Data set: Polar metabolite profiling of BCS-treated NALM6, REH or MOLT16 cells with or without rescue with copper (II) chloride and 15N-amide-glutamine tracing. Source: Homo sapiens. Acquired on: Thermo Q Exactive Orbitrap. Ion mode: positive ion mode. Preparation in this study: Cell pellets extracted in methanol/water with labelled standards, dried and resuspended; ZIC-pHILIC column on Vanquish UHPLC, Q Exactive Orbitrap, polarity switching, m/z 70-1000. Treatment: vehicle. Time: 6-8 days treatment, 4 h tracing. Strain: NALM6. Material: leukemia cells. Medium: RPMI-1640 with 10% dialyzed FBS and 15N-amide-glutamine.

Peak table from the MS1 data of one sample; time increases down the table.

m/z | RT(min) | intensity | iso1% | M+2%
133.063 | 8.71 | 3.7e5 | - | -
721.052 | 8.71 | 2.4e5 | - | -
170.045 | 8.71 | 1.7e5 | - | -
458.122 | 8.71 | 1.5e5 | - | -
607.059 | 8.71 | 1.3e5 | - | -
111.092 | 8.71 | 1.2e5 | - | -
605.061 | 8.71 | 1.1e5 | - | -
660.060 | 8.71 | 1.1e5 | - | -
176.092 | 8.71 | 8.8e4 | - | -
446.158 | 8.71 | 8.4e4 | - | -
322.123 | 8.73 | 2.8e5 | - | -
197.056 | 8.73 | 1.9e5 | - | -
256.103 | 8.73 | 1.3e5 | - | -
197.045 | 8.73 | 1.3e5 | - | -
175.090 | 8.73 | 1.2e5 | - | -
115.050 | 8.73 | 1.0e5 | - | -
117.113 | 8.73 | 7.6e4 | - | -
225.048 | 8.76 | 6.3e5 | - | -
98.984 | 8.76 | 3.5e5 | - | -
135.096 | 8.76 | 3.4e5 | - | -
258.131 | 8.76 | 3.1e5 | - | -
361.086 | 8.76 | 2.3e5 | - | -
283.108 | 8.76 | 2.0e5 | - | -
262.102 | 8.76 | 1.4e5 | - | -
190.130 | 8.76 | 1.3e5 | - | -
309.226 | 8.76 | 1.2e5 | - | -
302.244 | 8.76 | 6.6e4 | - | -
130.063 | 8.78 | 5.4e5 | - | -
141.999 | 8.78 | 3.2e5 | - | -
255.058 | 8.78 | 2.4e5 | - | -
87.079 | 8.78 | 1.6e5 | - | -
72.055 | 8.78 | 1.4e5 | - | -
389.178 | 8.78 | 1.4e5 | - | -
494.101 | 8.78 | 1.1e5 | - | -
71.072 | 8.78 | 9.9e4 | - | -
258.091 | 8.81 | 5.3e5 | - | -
258.083 | 8.81 | 2.1e5 | - | -
676.057 | 8.81 | 1.9e5 | - | -
166.062 | 8.81 | 1.6e5 | - | -
123.989 | 8.81 | 9.6e4 | - | -
130.086 | 8.81 | 7.2e4 | - | -
515.213 | 8.83 | 4.6e5 | - | -
132.083 | 8.83 | 3.6e5 | - | -
114.066 | 8.83 | 2.8e5 | - | -
314.107 | 8.83 | 2.4e5 | - | -
612.166 | 8.83 | 2.4e5 | - | -
294.108 | 8.83 | 1.8e5 | - | -
185.092 | 8.83 | 8.1e4 | - | -
537.194 | 8.83 | 7.9e4 | - | -
284.105 | 8.85 | 6.7e5 | - | -
432.142 | 8.85 | 5.2e5 | - | -
296.064 | 8.85 | 4.9e5 | - | -
86.096 | 8.85 | 3.7e5 | - | -
296.096 | 8.85 | 3.4e5 | - | -
408.112 | 8.85 | 3.1e5 | - | -
71.073 | 8.85 | 2.7e5 | - | -
113.035 | 8.85 | 1.9e5 | - | -
688.108 | 8.85 | 1.7e5 | - | -
221.018 | 8.85 | 1.7e5 | - | -
358.114 | 8.85 | 1.6e5 | - | -
199.060 | 8.85 | 1.5e5 | - | -
460.203 | 8.85 | 1.4e5 | - | -
132.093 | 8.85 | 1.3e5 | - | -
384.092 | 8.85 | 1.0e5 | - | -
240.099 | 8.85 | 1.0e5 | - | -
252.120 | 8.85 | 9.4e4 | - | -
788.610 | 8.85 | 8.5e4 | - | -
663.451 | 8.85 | 8.0e4 | - | -
335.036 | 8.85 | 7.3e4 | - | -
414.061 | 8.85 | 7.3e4 | - | -
163.075 | 8.85 | 7.1e4 | - | -
149.060 | 8.85 | 6.1e4 | - | -
129.066 | 8.88 | 3.3e5 | - | -
211.019 | 8.88 | 2.9e5 | - | -
393.101 | 8.88 | 1.9e5 | - | -
363.069 | 8.88 | 1.7e5 | - | -
337.091 | 8.88 | 1.7e5 | - | -
288.054 | 8.88 | 1.5e5 | - | -
457.303 | 8.88 | 1.5e5 | - | -
431.146 | 8.88 | 1.4e5 | - | -
91.052 | 8.88 | 1.2e5 | - | -
294.089 | 8.88 | 8.8e4 | - | -
252.071 | 8.88 | 8.6e4 | - | -
193.144 | 8.88 | 8.3e4 | - | -
178.159 | 8.88 | 8.1e4 | - | -
300.069 | 8.88 | 8.0e4 | - | -
189.051 | 8.88 | 7.9e4 | - | -
157.134 | 8.88 | 6.8e4 | - | -
292.013 | 8.88 | 6.6e4 | - | -
132.072 | 8.90 | 5.2e5 | - | -
297.056 | 8.90 | 2.1e5 | - | -
189.196 | 8.90 | 2.1e5 | - | -
251.123 | 8.90 | 2.0e5 | - | -
390.058 | 8.90 | 1.3e5 | - | -
297.091 | 8.90 | 1.1e5 | - | -
280.113 | 8.90 | 9.8e4 | - | -
131.082 | 8.90 | 9.3e4 | - | -
414.123 | 8.90 | 9.1e4 | - | -
205.082 | 8.90 | 8.6e4 | - | -
380.166 | 8.90 | 8.0e4 | - | -
380.080 | 8.90 | 7.6e4 | - | -
467.043 | 8.90 | 7.4e4 | - | -
209.154 | 8.90 | 6.3e4 | - | -
103.087 | 8.90 | 6.2e4 | - | -
293.010 | 8.93 | 3.2e5 | - | -
310.124 | 8.93 | 1.5e5 | - | -
386.128 | 8.93 | 1.3e5 | - | -
377.085 | 8.93 | 1.1e5 | - | -
246.060 | 8.93 | 1.1e5 | - | -
284.075 | 8.93 | 1.1e5 | - | -
205.086 | 8.93 | 1.1e5 | - | -
760.577 | 8.93 | 1.0e5 | - | -
293.086 | 8.95 | 6.0e5 | - | -
405.207 | 8.95 | 2.3e5 | - | -
230.065 | 8.95 | 7.6e4 | - | -
234.076 | 8.95 | 7.1e4 | - | -
286.053 | 8.95 | 7.1e4 | - | -
166.107 | 8.95 | 6.5e4 | - | -
187.072 | 8.95 | 6.3e4 | - | -
526.141 | 8.95 | 6.0e4 | - | -
371.040 | 8.98 | 1.5e5 | - | -
459.074 | 8.98 | 1.5e5 | - | -
264.070 | 8.98 | 1.3e5 | - | -
358.071 | 8.98 | 1.2e5 | - | -
119.045 | 8.98 | 1.1e5 | - | -
188.056 | 8.98 | 1.0e5 | - | -
282.081 | 8.98 | 8.8e4 | - | -
207.061 | 8.98 | 8.6e4 | - | -
160.133 | 8.98 | 7.3e4 | - | -
314.033 | 8.98 | 7.0e4 | - | -
378.101 | 8.98 | 6.7e4 | - | -
323.093 | 9.00 | 5.5e5 | - | -
209.077 | 9.00 | 4.0e5 | - | -
208.082 | 9.00 | 3.8e5 | - | -
419.080 | 9.00 | 3.4e5 | 24 | -
315.068 | 9.00 | 2.1e5 | - | -
391.097 | 9.00 | 1.8e5 | - | -
192.040 | 9.00 | 1.6e5 | - | -
345.075 | 9.00 | 1.5e5 | - | -
223.092 | 9.00 | 1.4e5 | - | -
290.086 | 9.00 | 9.6e4 | - | -
401.068 | 9.00 | 8.5e4 | - | -
140.082 | 9.00 | 8.0e4 | - | -
307.266 | 9.00 | 7.6e4 | - | -
285.057 | 9.00 | 6.9e4 | - | -
307.025 | 9.00 | 6.7e4 | - | -
248.034 | 9.03 | 4.9e5 | - | -
228.111 | 9.03 | 3.7e5 | - | -
339.106 | 9.03 | 3.4e5 | - | -
214.032 | 9.03 | 2.7e5 | - | -
173.056 | 9.03 | 2.7e5 | - | -
123.040 | 9.03 | 1.8e5 | - | -
72.081 | 9.03 | 1.8e5 | - | -
237.107 | 9.03 | 1.3e5 | - | -
332.077 | 9.03 | 9.7e4 | - | -
370.050 | 9.03 | 8.4e4 | - | -
302.243 | 9.03 | 7.9e4 | - | -
138.092 | 9.03 | 7.7e4 | - | -
233.113 | 9.03 | 7.1e4 | - | -
158.045 | 9.03 | 6.7e4 | - | -
242.175 | 9.03 | 6.7e4 | - | -
138.056 | 9.05 | 2.7e5 | - | -
461.358 | 9.05 | 1.6e5 | - | -
345.055 | 9.05 | 1.3e5 | - | -
372.044 | 9.05 | 1.1e5 | - | -
362.107 | 9.05 | 9.0e4 | - | -
421.334 | 9.05 | 9.0e4 | - | -
265.111 | 9.05 | 7.1e4 | - | -
142.123 | 9.05 | 6.1e4 | - | -
686.093 | 9.08 | 4.4e5 | 26 | 24
98.071 | 9.08 | 4.3e5 | - | -
306.080 | 9.08 | 1.7e5 | - | -
164.067 | 9.08 | 1.7e5 | - | -
332.560 | 9.08 | 1.6e5 | - | -
333.064 | 9.08 | 1.2e5 | - | -
139.018 | 9.08 | 9.3e4 | - | -
73.901 | 9.08 | 7.8e4 | - | -
74.011 | 9.08 | 6.7e4 | - | -
136.062 | 9.10 | 5.5e5 | - | -
73.790 | 9.10 | 3.6e5 | - | -
317.122 | 9.10 | 2.4e5 | - | -
169.986 | 9.10 | 2.1e5 | - | -
811.108 | 9.10 | 1.5e5 | - | -
542.069 | 9.10 | 1.4e5 | - | -
73.789 | 9.10 | 1.1e5 | - | -
237.163 | 9.10 | 9.5e4 | - | -
145.061 | 9.10 | 6.4e4 | - | -
295.138 | 9.13 | 2.3e5 | - | -
85.052 | 9.13 | 2.0e5 | - | -
152.045 | 9.13 | 1.6e5 | - | -
221.003 | 9.13 | 9.8e4 | - | -
113.071 | 9.13 | 8.5e4 | - | -
789.125 | 9.15 | 3.8e5 | 41 | 40
914.141 | 9.15 | 2.4e5 | - | -
236.076 | 9.15 | 2.3e5 | - | -
150.128 | 9.15 | 1.8e5 | - | -
848.126 | 9.15 | 1.6e5 | - | -
154.990 | 9.15 | 1.4e5 | - | -
133.060 | 9.17 | 6.8e5 | - | -
148.004 | 9.17 | 6.5e5 | - | -
148.065 | 9.17 | 5.6e5 | - | -
398.031 | 9.17 | 3.4e5 | - | -
148.026 | 9.17 | 2.4e5 | - | -
103.071 | 9.17 | 2.0e5 | - | -
75.031 | 9.17 | 1.9e5 | - | -
143.049 | 9.17 | 1.7e5 | - | -
167.081 | 9.17 | 1.2e5 | - | -
167.049 | 9.20 | 6.6e5 | - | -
130.043 | 9.20 | 6.2e5 | - | -
201.051 | 9.20 | 3.8e5 | - | -
130.042 | 9.20 | 3.1e5 | - | -
108.011 | 9.20 | 2.7e5 | - | -
523.048 | 9.20 | 2.2e5 | - | -
127.022 | 9.20 | 2.2e5 | - | -
758.075 | 9.20 | 2.0e5 | - | -
273.018 | 9.20 | 1.7e5 | - | -
376.050 | 9.20 | 1.4e5 | - | -
243.097 | 9.20 | 1.2e5 | - | -
458.100 | 9.20 | 1.1e5 | - | -
73.028 | 9.20 | 7.5e4 | - | -
249.107 | 9.22 | 4.4e5 | - | -
85.052 | 9.22 | 3.6e5 | - | -
235.634 | 9.22 | 1.6e5 | - | -
93.021 | 9.22 | 1.2e5 | - | -
279.092 | 9.22 | 1.1e5 | - | -
508.123 | 9.25 | 4.4e5 | - | -
611.082 | 9.25 | 2.0e5 | - | -
507.126 | 9.25 | 1.8e5 | - | -
154.050 | 9.25 | 1.8e5 | - | -
175.043 | 9.25 | 1.6e5 | - | -
80.049 | 9.25 | 1.5e5 | - | -
344.096 | 9.25 | 1.4e5 | - | -
103.052 | 9.25 | 9.5e4 | - | -
288.070 | 9.25 | 8.4e4 | - | -
486.071 | 9.27 | 6.4e5 | - | -
219.061 | 9.27 | 3.8e5 | - | -
159.077 | 9.27 | 2.3e5 | - | -
310.038 | 9.27 | 1.8e5 | - | -
416.066 | 9.27 | 1.8e5 | - | -
633.064 | 9.27 | 1.8e5 | - | -
485.074 | 9.27 | 1.7e5 | - | -
377.027 | 9.27 | 1.7e5 | - | -
370.096 | 9.27 | 1.2e5 | - | -
113.023 | 9.27 | 1.1e5 | - | -
148.084 | 9.30 | 3.9e5 | - | -
268.102 | 9.30 | 3.8e5 | - | -
130.040 | 9.30 | 2.4e5 | - | -
85.041 | 9.30 | 2.2e5 | - | -
234.080 | 9.30 | 2.1e5 | - | -
244.165 | 9.30 | 1.9e5 | - | -
183.040 | 9.30 | 1.7e5 | - | -
131.035 | 9.30 | 1.1e5 | - | -
132.102 | 9.30 | 1.1e5 | - | -
259.091 | 9.30 | 1.1e5 | - | -
222.061 | 9.32 | 2.5e5 | - | -
393.289 | 9.32 | 1.8e5 | - | -
136.039 | 9.34 | 2.3e5 | - | -
145.050 | 9.34 | 1.1e5 | - | -
475.113 | 9.34 | 9.1e4 | - | -
95.013 | 9.37 | 5.0e5 | - | -
360.148 | 9.37 | 4.1e5 | - | -
551.074 | 9.37 | 2.7e5 | 42 | -
208.081 | 9.37 | 2.2e5 | - | -
111.008 | 9.37 | 1.6e5 | - | -
159.029 | 9.37 | 1.4e5 | - | -
301.113 | 9.37 | 1.4e5 | - | -
333.104 | 9.37 | 1.3e5 | - | -
365.010 | 9.37 | 1.1e5 | - | -
172.141 | 9.37 | 9.8e4 | - | -
228.231 | 9.37 | 9.6e4 | - | -
251.184 | 9.37 | 8.3e4 | - | -
227.183 | 9.37 | 8.2e4 | - | -
115.050 | 9.37 | 7.9e4 | - | -
368.080 | 9.39 | 6.9e5 | - | -
365.103 | 9.39 | 6.2e5 | - | -
276.997 | 9.39 | 4.8e5 | - | -
237.006 | 9.39 | 4.6e5 | - | -
255.016 | 9.39 | 4.6e5 | - | -
144.982 | 9.39 | 4.1e5 | - | -
204.044 | 9.39 | 4.1e5 | - | -
146.045 | 9.39 | 3.7e5 | - | -
416.059 | 9.39 | 3.2e5 | 28 | -
157.061 | 9.39 | 3.1e5 | - | -
156.029 | 9.39 | 2.9e5 | - | -
376.066 | 9.39 | 2.9e5 | - | -
393.081 | 9.39 | 2.7e5 | - | -
197.056 | 9.39 | 2.3e5 | - | -
271.984 | 9.39 | 2.2e5 | - | -
130.062 | 9.39 | 2.1e5 | - | -
460.203 | 9.39 | 2.1e5 | - | -
321.091 | 9.39 | 2.0e5 | - | -
217.082 | 9.39 | 2.0e5 | - | -
760.577 | 9.39 | 2.0e5 | - | -
322.075 | 9.39 | 1.9e5 | - | -
247.092 | 9.39 | 1.9e5 | - | -
284.028 | 9.39 | 1.8e5 | - | -
373.036 | 9.39 | 1.7e5 | - | -
337.030 | 9.39 | 1.7e5 | - | -
248.076 | 9.39 | 1.5e5 | - | -
185.056 | 9.39 | 1.4e5 | - | -
408.092 | 9.39 | 1.4e5 | - | -
296.096 | 9.39 | 1.1e5 | - | -
323.143 | 9.39 | 1.1e5 | - | -
372.042 | 9.39 | 1.1e5 | - | -
282.081 | 9.39 | 1.1e5 | - | -
167.034 | 9.39 | 1.1e5 | - | -
399.032 | 9.39 | 1.1e5 | - | -
213.087 | 9.39 | 9.8e4 | - | -
276.194 | 9.39 | 9.4e4 | - | -
70.029 | 9.39 | 8.4e4 | - | -
100.039 | 9.39 | 8.1e4 | - | -
312.091 | 9.39 | 8.0e4 | - | -
377.086 | 9.42 | 6.5e5 | - | -
313.010 | 9.42 | 6.3e5 | 14 | -
375.039 | 9.42 | 5.4e5 | 18 | -
276.070 | 9.42 | 5.2e5 | - | -
74.024 | 9.42 | 5.0e5 | - | -
743.086 | 9.42 | 4.6e5 | 32 | -
492.114 | 9.42 | 4.3e5 | - | -
391.097 | 9.42 | 3.0e5 | - | -
227.066 | 9.42 | 2.1e5 | - | -
232.081 | 9.42 | 1.9e5 | - | -
218.066 | 9.42 | 1.9e5 | - | -
435.018 | 9.42 | 1.8e5 | - | -
738.131 | 9.42 | 1.6e5 | - | -
234.060 | 9.42 | 1.4e5 | - | -
176.055 | 9.42 | 1.4e5 | - | -
447.104 | 9.42 | 1.4e5 | - | -
342.101 | 9.42 | 1.3e5 | - | -
347.057 | 9.42 | 1.2e5 | - | -
430.063 | 9.42 | 1.2e5 | - | -
258.053 | 9.42 | 1.2e5 | - | -
287.086 | 9.42 | 1.2e5 | - | -
291.081 | 9.42 | 1.2e5 | - | -
123.040 | 9.42 | 1.1e5 | - | -
277.102 | 9.42 | 1.1e5 | - | -
231.097 | 9.42 | 1.1e5 | - | -
270.053 | 9.42 | 1.0e5 | - | -
139.050 | 9.42 | 9.8e4 | - | -
554.113 | 9.42 | 9.4e4 | - | -
246.060 | 9.42 | 9.1e4 | - | -
375.090 | 9.42 | 9.0e4 | - | -
178.071 | 9.44 | 6.4e5 | - | -
166.071 | 9.44 | 5.9e5 | - | -
393.101 | 9.44 | 4.5e5 | - | -
215.066 | 9.44 | 3.7e5 | - | -
190.071 | 9.44 | 3.7e5 | - | -
537.042 | 9.44 | 3.6e5 | - | -
666.131 | 9.44 | 3.6e5 | 22 | -
567.050 | 9.44 | 3.0e5 | - | -
133.056 | 9.44 | 3.0e5 | - | -
693.131 | 9.44 | 2.7e5 | - | -
742.090 | 9.44 | 2.1e5 | - | -
293.097 | 9.44 | 2.1e5 | - | -
230.027 | 9.44 | 2.0e5 | - | -
391.017 | 9.44 | 1.9e5 | - | -
281.060 | 9.44 | 1.7e5 | - | -
134.045 | 9.44 | 1.7e5 | - | -
308.096 | 9.44 | 1.6e5 | - | -
318.080 | 9.44 | 1.6e5 | - | -
264.070 | 9.44 | 1.6e5 | - | -
461.015 | 9.44 | 1.6e5 | - | -
164.055 | 9.44 | 1.5e5 | - | -
320.059 | 9.44 | 1.4e5 | - | -
255.058 | 9.44 | 1.4e5 | - | -
375.051 | 9.44 | 1.4e5 | - | -
459.073 | 9.44 | 1.2e5 | - | -
433.093 | 9.44 | 1.2e5 | - | -
290.086 | 9.44 | 1.1e5 | - | -
477.081 | 9.44 | 1.1e5 | - | -
384.089 | 9.44 | 9.2e4 | - | -
275.087 | 9.44 | 9.1e4 | - | -
362.106 | 9.44 | 6.9e4 | - | -
86.060 | 9.47 | 4.7e5 | - | -
435.091 | 9.47 | 4.4e5 | - | -
87.044 | 9.47 | 3.9e5 | - | -
214.032 | 9.47 | 2.3e5 | - | -
329.046 | 9.47 | 1.9e5 | - | -
347.070 | 9.47 | 1.8e5 | - | -
398.015 | 9.47 | 1.8e5 | - | -
345.041 | 9.47 | 1.6e5 | - | -
257.076 | 9.47 | 1.5e5 | - | -
316.063 | 9.47 | 1.4e5 | - | -
505.069 | 9.47 | 1.3e5 | - | -
301.051 | 9.47 | 1.3e5 | - | -
415.063 | 9.47 | 1.1e5 | - | -
145.097 | 9.47 | 1.1e5 | - | -
261.059 | 9.47 | 1.1e5 | - | -
340.085 | 9.47 | 1.1e5 | - | -
223.092 | 9.47 | 1.1e5 | - | -
137.071 | 9.47 | 9.1e4 | - | -
304.112 | 9.47 | 7.6e4 | - | -
237.163 | 9.47 | 6.8e4 | - | -
252.071 | 9.49 | 6.9e5 | - | -
231.061 | 9.49 | 1.5e5 | - | -
101.060 | 9.49 | 1.3e5 | - | -
175.090 | 9.49 | 1.2e5 | - | -
140.034 | 9.49 | 1.0e5 | - | -
283.076 | 9.49 | 1.0e5 | - | -
330.048 | 9.49 | 8.9e4 | - | -
